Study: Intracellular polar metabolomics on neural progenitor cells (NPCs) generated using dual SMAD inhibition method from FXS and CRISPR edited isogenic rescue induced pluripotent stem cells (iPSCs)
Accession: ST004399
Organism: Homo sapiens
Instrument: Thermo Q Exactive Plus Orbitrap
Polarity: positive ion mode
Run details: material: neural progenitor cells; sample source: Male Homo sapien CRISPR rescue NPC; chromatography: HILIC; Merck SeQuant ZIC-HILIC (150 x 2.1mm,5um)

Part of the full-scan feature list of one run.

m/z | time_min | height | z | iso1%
250.093 | 3.35 | 3.3e5 | - | -
119.049 | 3.35 | 2.2e5 | - | -
297.154 | 3.35 | 2.0e5 | - | -
203.139 | 3.35 | 1.0e5 | - | -
289.126 | 3.35 | 1.0e5 | - | -
173.128 | 3.35 | 8.0e4 | - | -
165.066 | 3.35 | 6.6e4 | - | -
148.097 | 3.38 | 5.1e5 | - | -
176.038 | 3.38 | 4.6e5 | - | -
188.092 | 3.38 | 1.4e5 | - | -
281.295 | 3.38 | 6.2e4 | - | -
190.050 | 3.40 | 8.0e4 | - | -
437.235 | 3.40 | 6.1e4 | - | -
214.099 | 3.40 | 5.8e4 | - | -
130.086 | 3.42 | 4.1e5 | - | -
423.162 | 3.42 | 1.7e5 | - | -
267.144 | 3.42 | 1.4e5 | - | -
782.566 | 3.42 | 6.9e4 | - | -
521.512 | 3.42 | 6.4e4 | - | -
197.128 | 3.42 | 5.9e4 | - | -
253.128 | 3.45 | 3.3e5 | - | -
256.175 | 3.45 | 1.6e5 | - | -
222.043 | 3.45 | 1.3e5 | - | -
270.109 | 3.45 | 9.4e4 | - | -
255.155 | 3.45 | 8.3e4 | - | -
155.154 | 3.45 | 5.8e4 | - | -
296.170 | 3.45 | 5.6e4 | - | -
188.176 | 3.45 | 4.7e4 | - | -
261.131 | 3.47 | 4.2e5 | - | -
278.108 | 3.47 | 8.2e4 | - | -
550.628 | 3.47 | 6.3e4 | - | -
321.131 | 3.50 | 8.2e5 | - | -
91.055 | 3.50 | 6.8e5 | - | -
379.136 | 3.50 | 2.0e5 | - | -
196.133 | 3.50 | 1.4e5 | - | -
284.178 | 3.50 | 1.2e5 | - | -
146.165 | 3.50 | 9.6e4 | - | -
584.857 | 3.50 | 4.8e4 | - | -
291.084 | 3.52 | 2.6e5 | - | -
178.116 | 3.52 | 2.1e5 | - | -
270.154 | 3.52 | 1.3e5 | - | -
210.079 | 3.52 | 9.5e4 | - | -
158.118 | 3.52 | 6.5e4 | - | -
210.112 | 3.52 | 5.5e4 | - | -
139.050 | 3.54 | 7.9e5 | - | -
409.183 | 3.54 | 7.5e5 | 1 | 20
140.118 | 3.54 | 7.1e5 | - | -
112.087 | 3.54 | 4.1e5 | - | -
178.131 | 3.54 | 2.2e5 | - | -
180.129 | 3.54 | 2.2e5 | - | -
254.159 | 3.54 | 1.3e5 | - | -
368.352 | 3.54 | 1.1e5 | - | -
196.126 | 3.54 | 8.4e4 | - | -
534.311 | 3.54 | 7.4e4 | - | -
222.116 | 3.54 | 7.2e4 | - | -
132.121 | 3.54 | 6.9e4 | - | -
178.145 | 3.54 | 5.8e4 | - | -
182.092 | 3.54 | 5.1e4 | - | -
131.086 | 3.57 | 2.5e5 | - | -
179.119 | 3.57 | 1.5e5 | - | -
127.039 | 3.57 | 8.8e4 | - | -
281.116 | 3.57 | 6.8e4 | - | -
305.157 | 3.59 | 3.3e5 | - | -
319.115 | 3.59 | 1.3e5 | - | -
335.130 | 3.59 | 1.1e5 | - | -
93.045 | 3.59 | 9.8e4 | - | -
206.102 | 3.59 | 7.4e4 | - | -
248.113 | 3.59 | 6.0e4 | - | -
176.118 | 3.59 | 4.9e4 | - | -
320.294 | 3.61 | 7.7e5 | 1 | 24
511.215 | 3.61 | 9.6e4 | - | -
652.411 | 3.61 | 7.8e4 | - | -
154.053 | 3.61 | 7.5e4 | - | -
156.077 | 3.61 | 6.7e4 | - | -
323.129 | 3.61 | 6.1e4 | - | -
160.062 | 3.61 | 6.0e4 | - | -
140.070 | 3.64 | 1.1e5 | - | -
157.170 | 3.66 | 5.3e5 | 1 | 10
193.133 | 3.66 | 1.4e5 | - | -
400.243 | 3.66 | 7.0e4 | - | -
182.081 | 3.66 | 7.0e4 | - | -
143.118 | 3.66 | 5.8e4 | - | -
168.149 | 3.66 | 5.8e4 | - | -
95.061 | 3.69 | 8.2e5 | - | -
176.092 | 3.69 | 7.5e5 | - | -
170.073 | 3.69 | 2.9e5 | - | -
134.081 | 3.69 | 2.1e5 | - | -
150.077 | 3.69 | 1.5e5 | - | -
128.954 | 3.69 | 1.3e5 | - | -
182.165 | 3.69 | 8.9e4 | - | -
326.207 | 3.69 | 6.7e4 | - | -
277.104 | 3.71 | 7.4e5 | - | -
146.027 | 3.71 | 5.4e5 | - | -
124.076 | 3.71 | 3.8e5 | - | -
366.160 | 3.71 | 1.5e5 | - | -
467.188 | 3.71 | 1.1e5 | - | -
550.628 | 3.71 | 7.0e4 | - | -
122.086 | 3.71 | 6.5e4 | - | -
123.078 | 3.71 | 5.2e4 | - | -
91.055 | 3.73 | 6.2e5 | - | -
171.078 | 3.73 | 1.7e5 | - | -
372.318 | 3.73 | 1.4e5 | - | -
126.077 | 3.73 | 8.3e4 | - | -
118.091 | 3.73 | 8.3e4 | - | -
119.085 | 3.73 | 7.9e4 | - | -
279.102 | 3.73 | 6.5e4 | - | -
148.116 | 3.73 | 6.1e4 | - | -
171.138 | 3.73 | 6.0e4 | - | -
227.085 | 3.76 | 9.2e4 | - | -
365.207 | 3.76 | 9.0e4 | - | -
163.112 | 3.76 | 8.7e4 | - | -
100.022 | 3.76 | 7.8e4 | - | -
106.065 | 3.76 | 6.7e4 | - | -
474.290 | 3.76 | 6.3e4 | - | -
128.082 | 3.76 | 5.9e4 | - | -
145.985 | 3.76 | 5.3e4 | - | -
139.050 | 3.78 | 5.9e5 | - | -
170.074 | 3.78 | 3.1e5 | - | -
217.104 | 3.78 | 2.2e5 | - | -
226.118 | 3.78 | 1.4e5 | - | -
335.130 | 3.78 | 1.1e5 | - | -
244.154 | 3.78 | 8.7e4 | - | -
106.053 | 3.78 | 7.0e4 | - | -
377.145 | 3.78 | 6.6e4 | - | -
191.092 | 3.78 | 6.4e4 | - | -
124.052 | 3.78 | 6.4e4 | - | -
164.057 | 3.78 | 5.8e4 | - | -
257.149 | 3.78 | 5.6e4 | - | -
131.070 | 3.78 | 5.0e4 | - | -
219.080 | 3.81 | 1.1e5 | - | -
229.154 | 3.81 | 1.1e5 | - | -
151.058 | 3.81 | 1.1e5 | - | -
111.044 | 3.81 | 8.5e4 | - | -
273.080 | 3.81 | 7.1e4 | - | -
147.055 | 3.81 | 6.3e4 | - | -
240.143 | 3.83 | 8.3e4 | - | -
167.101 | 3.83 | 6.1e4 | - | -
75.056 | 3.83 | 4.5e4 | - | -
127.039 | 3.85 | 7.5e4 | - | -
122.060 | 3.85 | 7.1e4 | - | -
169.134 | 3.85 | 5.1e4 | - | -
91.055 | 3.88 | 3.8e5 | - | -
245.113 | 3.88 | 6.1e4 | - | -
233.151 | 3.90 | 9.8e4 | - | -
182.092 | 3.90 | 7.6e4 | - | -
160.043 | 3.90 | 7.4e4 | - | -
182.048 | 3.90 | 7.3e4 | - | -
122.077 | 3.90 | 7.1e4 | - | -
160.062 | 3.90 | 6.8e4 | - | -
180.088 | 3.90 | 6.7e4 | - | -
193.155 | 3.90 | 4.8e4 | - | -
161.071 | 3.93 | 6.1e4 | - | -
384.222 | 3.93 | 5.8e4 | - | -
136.022 | 3.95 | 1.1e5 | - | -
232.165 | 3.95 | 9.8e4 | - | -
261.121 | 3.95 | 5.3e4 | - | -
200.058 | 3.95 | 5.0e4 | - | -
118.082 | 3.97 | 1.0e5 | - | -
114.128 | 3.97 | 9.5e4 | - | -
140.070 | 3.97 | 9.5e4 | - | -
146.117 | 3.97 | 8.5e4 | - | -
165.066 | 3.97 | 7.7e4 | - | -
173.081 | 3.97 | 6.6e4 | - | -
190.050 | 3.97 | 6.5e4 | - | -
281.116 | 3.97 | 5.8e4 | - | -
208.133 | 3.97 | 5.5e4 | - | -
85.029 | 4.00 | 1.7e5 | - | -
170.065 | 4.00 | 1.4e5 | - | -
172.043 | 4.00 | 9.2e4 | - | -
154.053 | 4.00 | 8.9e4 | - | -
279.102 | 4.00 | 7.4e4 | - | -
130.050 | 4.00 | 6.5e4 | - | -
215.139 | 4.00 | 5.2e4 | - | -
248.113 | 4.00 | 5.1e4 | - | -
269.160 | 4.02 | 1.1e5 | - | -
118.083 | 4.02 | 8.6e4 | - | -
340.196 | 4.02 | 7.3e4 | - | -
205.064 | 4.02 | 6.7e4 | - | -
490.285 | 4.02 | 6.6e4 | - | -
368.352 | 4.02 | 6.5e4 | - | -
118.123 | 4.05 | 1.0e5 | - | -
232.170 | 4.05 | 8.4e4 | - | -
85.040 | 4.05 | 5.8e4 | - | -
122.097 | 4.05 | 5.4e4 | - | -
233.078 | 4.07 | 3.2e5 | - | -
319.136 | 4.07 | 9.2e4 | - | -
400.243 | 4.07 | 6.4e4 | - | -
144.102 | 4.09 | 3.1e5 | - | -
209.102 | 4.09 | 2.2e5 | - | -
247.057 | 4.09 | 1.6e5 | - | -
275.089 | 4.09 | 1.2e5 | - | -
222.112 | 4.09 | 1.1e5 | - | -
231.084 | 4.09 | 1.1e5 | - | -
261.073 | 4.09 | 6.5e4 | - | -
143.118 | 4.12 | 6.9e4 | - | -
182.117 | 4.12 | 6.3e4 | - | -
289.125 | 4.12 | 6.2e4 | - | -
135.055 | 4.12 | 6.0e4 | - | -
156.065 | 4.12 | 5.3e4 | - | -
178.133 | 4.14 | 1.2e5 | - | -
